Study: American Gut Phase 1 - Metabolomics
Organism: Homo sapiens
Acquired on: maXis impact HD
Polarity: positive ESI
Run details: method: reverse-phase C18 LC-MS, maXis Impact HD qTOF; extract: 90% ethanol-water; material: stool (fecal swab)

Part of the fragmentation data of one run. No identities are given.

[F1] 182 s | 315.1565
mz	RA
89.0614	5
133.0861	7
144.0768	4
161.0643	2
166.0937	3
174.0771	4
181.0388	2
189.0520	3
196.0853	4
207.0537	8
208.0566	3
218.0998	3
233.0707	6
249.1221	2
251.0794	8
277.0968	8
293.1433	15
295.1185	3
296.1895	2
303.1189	3
307.1310	2
315.1575	100

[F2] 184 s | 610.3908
mz	RA
89.0595	24
131.0696	3
133.0852	26
134.0901	5
177.1138	11
221.1385	4
309.1926	3
591.3585	44
592.3556	15
593.3643	3
608.3849	100
610.3992	8

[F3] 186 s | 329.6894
mz	RA
89.0593	100
90.0622	6
133.0853	50
134.0891	3
144.0775	59
146.0915	4
156.0987	2
166.0913	49
173.0833	3
177.1121	19
188.1041	27
210.1169	13
221.1384	10
232.1324	7
251.1244	2
267.1772	2
283.1754	3
301.1370	3
321.1302	2
329.6864	3

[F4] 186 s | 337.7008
mz	RA
89.0595	100
90.0643	10
133.0852	33
144.0765	25
166.0903	38
177.1119	27
188.1043	14
189.0397	15
189.1062	6
196.0846	21
207.0562	32
210.1171	11
221.1446	6
232.1297	8
233.0706	28
240.1093	12
251.0776	16
277.0934	15
315.1582	34
315.6561	7
321.1191	7
329.1864	24

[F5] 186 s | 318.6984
mz	RA
80.0544	23
87.0443	4
89.0598	97
102.0676	25
111.0733	7
124.0808	28
133.0857	100
134.0871	5
146.0936	14
155.0996	38
164.1050	4
168.1078	5
177.1118	47
178.1142	2
199.1295	6
221.1384	10

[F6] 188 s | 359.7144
mz	RA
89.0603	100
133.0853	73
134.0898	6
144.0779	35
166.0902	52
175.0956	9
177.1106	34
188.1035	62
189.0444	9
210.1161	18
217.1044	6
221.1351	12
232.1302	13
233.0676	8
239.1481	7
240.1134	8
254.1407	11
277.0968	9
337.1709	7
340.7210	8
351.2016	56
351.7007	9

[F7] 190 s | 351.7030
mz	RA
87.0440	4
89.0595	100
90.0636	8
111.0755	3
131.0680	3
133.0850	36
134.0864	4
135.0978	3
144.0768	66
166.0901	50
175.0967	7
177.1112	18
188.1048	23
210.1185	6
221.1351	10
232.1272	6
239.1452	3
283.1756	4
287.1513	3
329.1881	4
340.7231	3
347.1686	3

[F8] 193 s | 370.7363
mz	RA
80.0561	8
87.0428	6
89.0594	100
102.0672	12
124.0806	12
131.0683	5
133.0852	79
134.0887	4
144.0735	6
146.0935	8
155.0990	21
164.1052	6
166.0885	13
177.1126	51
188.1030	9
199.1246	13
210.1184	5
221.1382	13
318.1989	5
362.2256	13
362.7217	7
369.1731	5

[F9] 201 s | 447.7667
mz	RA
87.0426	9
89.0598	77
102.0678	9
133.0855	100
144.0773	33
166.0863	11
177.1130	52
188.1046	48
189.1058	7
199.1239	15
210.1162	43
221.1410	25
232.1276	35
251.0818	8
254.1436	33
276.1583	9
417.2384	14
428.2675	13
428.7700	8
437.7881	8
439.2568	45
439.7597	15

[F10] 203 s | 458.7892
mz	RA
80.0559	8
89.0593	100
90.0616	5
102.0680	9
124.0807	6
133.0856	65
134.0907	5
144.0780	12
155.0981	9
166.0890	14
175.0925	6
177.1133	54
188.1026	15
199.1261	21
210.1170	8
221.1385	15
254.1449	6
265.1628	7
397.2415	6
450.2772	7
457.2347	84
458.7919	6

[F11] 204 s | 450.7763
mz	RA
80.0544	15
87.0416	17
89.0595	94
102.0668	13
124.0819	11
131.0712	6
133.0857	100
134.0940	5
144.0753	4
146.0975	15
155.1000	33
175.0993	4
177.1125	60
178.1129	5
188.1014	8
195.0963	4
199.1302	11
221.1378	16
222.1450	6
265.1670	5
283.1777	5
439.7551	7

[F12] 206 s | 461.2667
mz	RA
80.0554	6
89.0583	55
102.0677	13
117.0908	5
131.0723	8
133.0840	100
134.0891	12
144.0756	13
155.0983	7
166.0899	41
177.1122	50
178.1144	6
188.1030	12
199.1201	19
210.1181	10
221.1400	19
232.1291	14
243.1552	6
254.1490	6
265.1651	14
276.1534	6
450.2730	8

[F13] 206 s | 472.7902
mz	RA
80.0549	14
87.0447	5
89.0600	90
102.0670	10
111.0729	6
124.0810	12
133.0857	100
134.0893	11
144.0769	7
155.0995	28
166.0908	4
168.1065	4
175.0954	8
177.1115	67
188.0997	5
199.1279	15
210.1178	7
221.1413	24
243.1514	6
254.1393	4
265.1566	4
470.2524	5

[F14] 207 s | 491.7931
mz	RA
87.0452	7
89.0601	89
124.0796	9
133.0855	100
144.0774	20
166.0903	28
177.1122	51
188.1039	30
210.1159	18
221.1398	22
232.1276	29
243.1485	11
254.1397	22
276.1568	7
472.2828	16
472.7925	8
480.7971	14
481.3017	14
483.2797	64
483.7806	21
484.2870	11
489.3118	7

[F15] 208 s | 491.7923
mz	RA
89.0592	100
90.0635	11
133.0856	74
134.0851	8
144.0785	17
155.1018	14
166.0899	14
177.1124	59
188.1019	28
199.1255	9
210.1155	25
221.1349	19
232.1357	21
243.1528	14
254.1414	20
461.2696	12
472.2899	25
472.7884	9
480.8041	13
483.2834	46
483.7829	27
484.2833	13

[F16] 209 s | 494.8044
mz	RA
80.0556	15
87.0426	13
89.0598	99
90.0639	5
102.0674	16
107.0706	5
124.0821	13
133.0857	100
134.0884	10
146.0929	13
147.0661	3
155.0993	34
166.0897	5
177.1121	59
178.1155	7
188.1043	4
199.1258	22
221.1390	24
243.1487	6
265.1649	6
283.1775	5
483.2780	5

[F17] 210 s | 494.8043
mz	RA
80.0556	10
87.0450	6
89.0598	100
101.0576	4
102.0676	10
103.0399	4
107.0694	4
118.0944	6
124.0809	20
133.0858	87
134.0901	7
146.0928	12
155.0999	34
168.1058	5
175.0988	5
177.1120	82
199.1275	30
221.1386	28
243.1513	11
265.1619	12
283.1886	4
493.2720	6

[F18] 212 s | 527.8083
mz	RA
80.0534	7
87.0428	13
89.0596	97
90.0635	9
102.0687	10
133.0854	100
144.0765	31
155.1004	13
166.0889	22
175.0952	9
177.1118	54
188.1045	31
199.1244	16
210.1159	23
221.1417	27
230.1482	7
232.1258	13
243.1518	25
254.1447	19
265.1637	16
516.8145	7
525.2903	6

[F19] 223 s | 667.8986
mz	RA
87.0425	11
89.0591	80
90.0628	9
102.0688	8
124.0785	7
133.0869	69
134.0889	9
166.0898	14
177.1109	42
221.1346	15
243.1620	8
265.1633	12
397.2383	7
648.3954	8
649.0750	7
656.9036	35
657.4056	14
659.3832	36
659.8910	28
665.4219	54
665.9255	45
667.8975	100

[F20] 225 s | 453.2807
mz	RA
87.0477	12
89.0592	100
102.0664	30
124.0810	18
133.0847	93
134.0953	8
144.0775	28
146.0935	27
155.0983	25
164.1030	7
166.0906	23
177.1116	63
185.1431	7
188.1053	21
199.1246	25
215.1272	22
221.1083	8
221.1401	24
232.1314	20
309.1691	10
310.1994	8
437.2414	8

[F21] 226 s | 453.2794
mz	RA
80.0526	12
87.0427	14
89.0597	73
102.0669	32
124.0818	9
133.0858	100
134.0915	18
142.0917	11
144.0776	23
146.0636	11
146.0938	13
155.0993	29
166.0916	9
177.1113	44
188.1025	13
199.1235	14
210.1212	9
215.1278	81
216.1297	11
221.1354	25
265.1650	9
435.2623	16

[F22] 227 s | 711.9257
mz	RA
89.0607	55
103.0369	9
107.0857	6
113.0575	9
117.0892	8
133.0874	79
166.0890	11
177.1117	18
221.1385	13
243.1246	8
254.1373	7
265.1664	11
297.1314	7
459.3051	7
560.6965	6
700.9367	23
701.4249	20
703.8960	15
704.4103	8
709.4514	62
709.9536	53
711.9249	100

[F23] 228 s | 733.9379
mz	RA
87.0463	21
89.0594	77
117.0935	15
124.0813	12
131.0698	14
132.0711	11
133.0848	84
144.0793	12
177.1104	20
199.1243	10
210.1149	10
221.1308	18
301.1170	10
670.1797	10
722.9666	18
723.9667	20
725.4259	16
725.9471	13
726.9423	15
731.4666	53
731.9623	54
733.9422	100

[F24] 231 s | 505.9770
mz	RA
80.0547	13
87.0426	8
89.0594	72
102.0681	20
117.0930	6
124.0806	25
131.0669	5
133.0857	100
134.0888	7
144.0775	8
146.0922	12
155.0976	29
164.1028	8
166.0882	9
168.1064	19
177.1130	60
188.1039	8
190.1187	5
199.1269	22
221.1412	9
243.1532	7
309.1929	7

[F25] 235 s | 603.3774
mz	RA
89.0607	12
115.0770	3
125.0961	4
133.0869	9
177.1093	5
180.1050	2
197.1183	4
199.1295	2
215.1283	100
216.1331	6
217.1310	2
259.1521	12
260.1535	2
303.1790	15
347.2083	7
567.3353	8
568.3445	3
585.3489	13
586.3450	6
603.3781	20

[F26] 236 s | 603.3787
mz	RA
89.0594	12
115.0732	3
125.0926	3
133.0868	13
177.1117	7
180.1001	3
189.1118	3
197.1169	3
215.1279	100
216.1303	8
241.1423	3
259.1545	15
260.1622	3
303.1793	10
347.2105	3
391.2388	6
567.3364	17
585.3522	18
586.3521	9
601.3400	4
601.6672	2
603.3782	24

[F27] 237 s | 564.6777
mz	RA
80.0544	17
87.0439	14
89.0583	53
102.0666	17
107.0687	5
124.0802	25
131.0713	8
133.0856	100
144.0781	9
155.1007	27
164.1050	11
166.0929	6
177.1119	47
190.1203	5
199.1223	18
221.1366	22
235.7949	6
243.1181	4
262.8093	5
263.1532	5
265.1635	10
309.1827	6

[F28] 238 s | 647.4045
mz	RA
89.0603	11
124.0813	2
125.0948	2
133.0853	15
171.1032	4
177.1094	7
197.1179	7
215.1281	100
216.1317	12
241.1441	3
259.1537	14
260.1597	5
303.1802	12
304.1887	3
347.2065	8
435.2666	2
463.2527	3
611.3724	6
612.3708	3
629.3779	10
647.4059	22

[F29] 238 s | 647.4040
mz	RA
89.0585	13
133.0867	5
171.1044	2
177.1099	2
197.1178	3
215.1282	100
216.1313	13
241.1428	4
259.1561	25
265.1703	2
285.1641	4
303.1802	16
347.2105	2
391.2356	5
435.2539	4
463.1875	2
463.2470	3
611.3630	12
612.3643	3
629.3705	12
630.3736	4
647.4015	20

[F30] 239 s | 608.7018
mz	RA
80.0538	12
89.0597	100
102.0681	45
117.0899	21
124.0802	21
133.0857	99
134.0870	12
146.0940	33
155.0982	19
177.1106	99
180.0996	19
188.1036	12
199.1275	31
207.1190	12
210.1209	13
219.1175	12
221.1374	31
232.1275	18
243.1428	15
265.1640	15
309.1852	11
606.3256	27

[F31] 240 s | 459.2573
mz	RA
80.0530	7
87.0445	5
89.0583	11
115.0801	4
124.0810	7
133.0835	13
172.0988	3
177.1146	15
178.9990	3
180.1053	3
191.0812	3
193.0833	3
201.1615	3
205.1574	5
210.1057	4
227.7425	3
293.1536	4
407.9918	4
417.2225	3
437.9491	3
441.1894	3
459.2578	100

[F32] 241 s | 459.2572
mz	RA
87.0427	4
89.0581	14
107.0613	5
116.0781	3
124.0842	4
133.0857	14
148.8987	4
152.0693	3
157.0871	3
175.1508	3
177.1111	4
180.0947	3
183.0269	3
189.0375	3
203.1244	3
273.1599	3
307.1266	3
315.1117	3
436.1658	3
444.3127	4
447.7296	3
459.2560	100

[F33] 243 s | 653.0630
mz	RA
89.0592	48
124.0801	16
133.0852	100
146.0920	17
155.0993	15
166.0841	14
169.1040	12
177.1102	61
178.1172	14
185.1329	12
188.1032	16
199.1242	31
210.1196	11
221.1369	21
245.1278	12
272.1573	11
287.6855	12
405.2449	11
452.9594	14
480.8041	14
650.0259	12
651.3695	27

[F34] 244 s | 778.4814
mz	RA
87.0466	2
89.0609	5
133.0857	6
134.0886	2
177.1116	3
178.1181	3
215.1285	63
216.1343	5
223.1488	2
241.1472	4
259.1548	13
260.1536	2
303.1781	9
304.1841	3
347.2073	3
637.8827	2
679.4284	3
703.4343	2
743.4446	3
761.4501	6
762.4561	6
778.4849	100

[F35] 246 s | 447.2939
mz	RA
119.0907	3
128.0697	3
149.0226	3
156.1048	2
159.1185	2
177.1189	2
193.0475	3
215.1223	2
236.9428	2
237.0753	3
242.9586	2
255.2176	2
280.8797	2
428.3146	23
429.1307	2
429.3138	5
430.3323	20
431.3338	4
432.3456	3
445.2121	4
445.2626	2
447.2925	100

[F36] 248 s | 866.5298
mz	RA
89.0607	26
133.0877	21
173.1284	9
185.1212	11
189.1084	7
195.1331	7
215.1272	66
217.0389	7
220.1276	8
241.1460	9
259.1611	12
303.1780	15
359.1712	7
395.2537	10
418.8967	8
443.2448	7
470.1012	7
611.3630	10
658.2386	8
670.7192	9
696.3278	10
866.5375	100

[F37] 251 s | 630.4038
mz	RA
75.0349	3
87.0467	10
89.0596	15
101.0574	4
130.0788	3
133.0856	19
157.0802	3
161.1183	5
177.1138	6
188.1005	11
196.1287	4
199.1328	100
200.1359	12
243.1503	3
257.1432	4
297.8253	5
452.7559	4
550.7876	3
595.3605	5
607.2751	4
628.0376	4
630.4026	29

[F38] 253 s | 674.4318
mz	RA
87.0442	6
89.0578	16
95.0895	6
133.0848	43
151.0976	6
177.1138	16
197.1479	6
199.1329	100
200.1327	17
223.1146	6
244.0015	6
266.1743	8
318.1196	8
593.1175	6
602.0327	6
617.2378	6
639.3895	8
640.0771	6
651.0468	7
671.3770	10
672.4135	10
674.4362	79

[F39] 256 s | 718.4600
mz	RA
89.0600	11
102.0740	7
133.0882	13
199.1316	100
200.0910	6
200.1327	27
229.1382	5
265.1240	5
285.1815	6
434.0389	5
507.0917	5
511.2686	5
619.4244	5
661.4568	6
671.2952	5
683.4381	5
715.2262	6
715.3196	7
715.3988	6
716.2302	5
716.7375	5
718.4637	66

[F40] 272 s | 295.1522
mz	RA
81.0710	6
95.0828	5
97.0102	5
110.0707	7
117.0731	5
121.0678	11
122.0716	4
149.1039	8
153.1338	8
165.9853	6
171.0409	5
175.1111	7
189.0806	7
205.0806	6
216.1245	5
233.1238	7
234.1196	6
235.1292	41
236.1271	6
241.0634	4
243.2109	5
295.1532	100

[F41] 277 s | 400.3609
mz	RA
116.0737	1
127.0134	1
159.1123	1
161.1318	1
174.1358	1
184.1205	2
199.0614	2
207.1417	1
247.9300	1
253.1640	1
261.9061	1
289.2213	1
291.8075	1
302.1407	2
310.2201	1
343.1650	1
366.9922	1
378.8742	1
385.2383	1
398.1816	2
398.3434	25
400.3565	100

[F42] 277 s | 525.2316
mz	RA
105.0704	12
133.0834	16
153.0660	12
157.1026	11
168.1164	14
171.1384	17
177.1198	14
189.1096	11
205.0439	11
221.1463	16
228.0719	13
230.0992	11
232.1370	18
364.1412	11
407.1670	15
438.2357	12
465.2072	21
466.2130	12
467.2165	16
484.9964	12
519.2836	11
525.2353	100

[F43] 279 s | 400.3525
mz	RA
113.9580	1
135.9699	1
163.9673	1
175.0960	2
189.1353	1
193.0887	3
219.1382	1
221.1508	1
222.1534	1
230.1563	1
243.1173	1
268.9397	2
272.1468	1
281.1739	2
311.1776	2
336.3096	2
339.0525	1
379.1732	2
386.2919	1
398.1793	1
398.3457	16
400.3571	100

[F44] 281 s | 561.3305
mz	RA
87.0387	8
89.0594	29
103.0728	10
133.0846	11
136.1010	9
139.1099	8
155.0984	11
163.0141	8
171.1376	9
183.1301	9
210.1172	8
301.1277	8
359.2277	10
455.1918	9
500.0339	9
503.2468	8
516.7820	11
558.4120	13
558.4395	17
559.2993	23
559.3636	10
561.3240	100

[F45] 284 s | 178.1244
mz	RA
79.0528	5
85.9441	7
91.0529	7
93.0333	8
119.0494	19
127.1086	9
133.0553	10
152.9737	8
154.9456	6
159.0636	10
165.9792	8
172.9536	5
178.1219	100

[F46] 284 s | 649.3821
mz	RA
87.0462	14
89.0604	12
99.9882	15
102.0682	11
124.0882	10
144.0860	10
165.0647	10
169.1213	13
171.0591	9
177.1197	16
331.1821	10
335.0364	10
349.1841	11
379.1774	10
415.2626	10
471.1666	10
538.2570	11
593.0344	10
646.4818	11
647.2490	13
647.3725	17
649.3775	100

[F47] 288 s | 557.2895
mz	RA
89.0577	7
124.0818	5
146.0922	5
157.1016	5
170.0580	5
177.1063	5
178.1242	4
195.1279	6
203.1369	6
215.1273	8
217.1102	5
217.1302	5
289.0314	5
367.3041	6
397.2242	5
471.2506	4
495.2218	8
518.1707	5
539.3555	6
555.2398	19
555.2795	10
557.2938	100

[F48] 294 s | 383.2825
mz	RA
171.1381	100
172.1425	12
365.2535	9

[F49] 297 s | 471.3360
mz	RA
89.0605	3
133.0866	4
171.1381	100
172.1411	11
453.3067	15
454.3109	4
471.3358	4

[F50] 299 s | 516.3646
mz	RA
89.0596	4
133.0862	4
171.1382	100
172.1413	10
177.1133	2
497.3324	17
498.3355	4
514.3586	21

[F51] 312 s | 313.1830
mz	RA
85.0669	20
91.0538	38
105.0692	40
121.1000	19
124.9367	17
135.1172	45
149.0971	48
153.0612	28
179.1518	17
183.1391	17
185.0237	24
191.1371	17
209.0830	18
209.1210	19
213.0513	26
216.0810	15
231.2112	15
259.2160	19
277.1855	18
293.2095	21
301.0688	16
313.1874	100

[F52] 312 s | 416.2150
mz	RA
119.0855	100
120.0878	6
129.0542	2
135.0816	16
391.1474	3
409.1561	2
416.2155	3

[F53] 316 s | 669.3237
mz	RA
103.0437	4
177.1223	4
189.0694	4
253.2239	4
263.1428	4
270.1715	3
310.1289	4
337.1747	5
357.1088	6
357.1472	100
358.1541	21
363.8691	4
431.1855	4
456.1215	4
489.3463	8
529.3322	3
571.3613	12
572.3657	4
587.4297	6
605.3431	6
609.2762	4
666.0490	4

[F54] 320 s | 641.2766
mz	RA
171.1188	4
185.1279	4
185.1494	6
199.1491	21
200.0530	4
269.2123	9
321.2371	4
327.1977	4
340.2554	5
345.2047	8
402.2012	4
459.2126	4
460.2337	4
461.2299	5
519.2527	9
579.2665	9
581.2556	20
582.2589	10
638.2899	5
639.3002	70
639.4358	6
641.2815	100

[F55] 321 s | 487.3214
mz	RA
121.1051	8
133.1008	7
161.1274	7
175.1459	8
189.1678	10
215.1783	10
229.1453	8
245.1882	9
247.1650	10
291.2175	7
293.1584	8
307.1927	14
353.2326	15
383.1377	8
385.1150	8
403.1285	9
413.2367	9
421.1346	8
426.1302	12
427.1423	14
485.3066	13
487.3255	100

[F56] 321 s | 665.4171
mz	RA
105.0726	12
187.1479	10
205.0933	11
219.2630	10
221.1339	14
303.2340	11
323.2410	10
335.1635	39
353.1709	13
357.1496	100
358.1582	16
375.1567	10
390.1395	10
507.2731	12
527.2827	15
548.5267	11
588.3364	14
608.3522	10
662.2205	11
662.4061	26
663.4379	31
665.4086	96

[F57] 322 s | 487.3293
mz	RA
119.0863	89
124.0820	34
135.1163	56
145.0990	48
147.1194	34
165.0874	40
175.1475	92
185.1306	34
187.1473	46
189.1627	39
203.1764	33
205.1222	33
215.1799	49
247.1731	100
277.0102	48
308.2018	34
419.1688	63
435.1735	46
444.1480	53
445.1754	38
465.1857	38
485.3044	35

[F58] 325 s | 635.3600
mz	RA
113.0571	6
171.1402	8
187.1501	6
221.1391	7
257.1853	9
269.2103	10
275.1691	5
309.1930	6
313.1798	12
331.1895	12
345.2053	18
459.2328	6
497.2726	7
507.8220	7
513.2821	6
513.3107	7
557.2935	9
579.2757	9
632.3943	8
633.3224	6
633.3801	23
635.3641	100

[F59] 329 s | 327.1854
mz	RA
85.0988	59
91.0555	100
91.0740	69
95.0860	61
98.9827	44
119.0855	56
121.1008	46
123.1145	51
129.0624	51
131.0885	59
147.1075	76
159.0923	69
163.1493	49
188.1551	39
196.0401	39
207.1531	37
207.1745	46
215.0579	36
265.1458	41
276.1161	53
293.2156	36
325.1997	46

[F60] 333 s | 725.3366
mz	RA
87.0453	10
89.0610	8
177.1124	13
185.1346	8
199.1300	11
227.2028	9
269.2134	13
303.2002	7
365.2126	6
397.2750	10
425.2359	9
545.2814	14
605.2927	27
665.3171	29
666.3489	7
667.2963	13
667.3229	15
668.3043	10
669.9472	6
723.3286	8
723.4236	14
725.3416	100

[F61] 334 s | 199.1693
mz	RA
179.0020	7
199.1700	100

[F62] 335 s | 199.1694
mz	RA
79.0552	5
81.0696	4
97.1005	9
176.9683	5
199.1670	100

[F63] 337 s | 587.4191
mz	RA
89.0596	4
133.0860	5
177.1116	2
199.1695	100
200.1729	12
569.3903	14
570.3911	4
587.4186	11
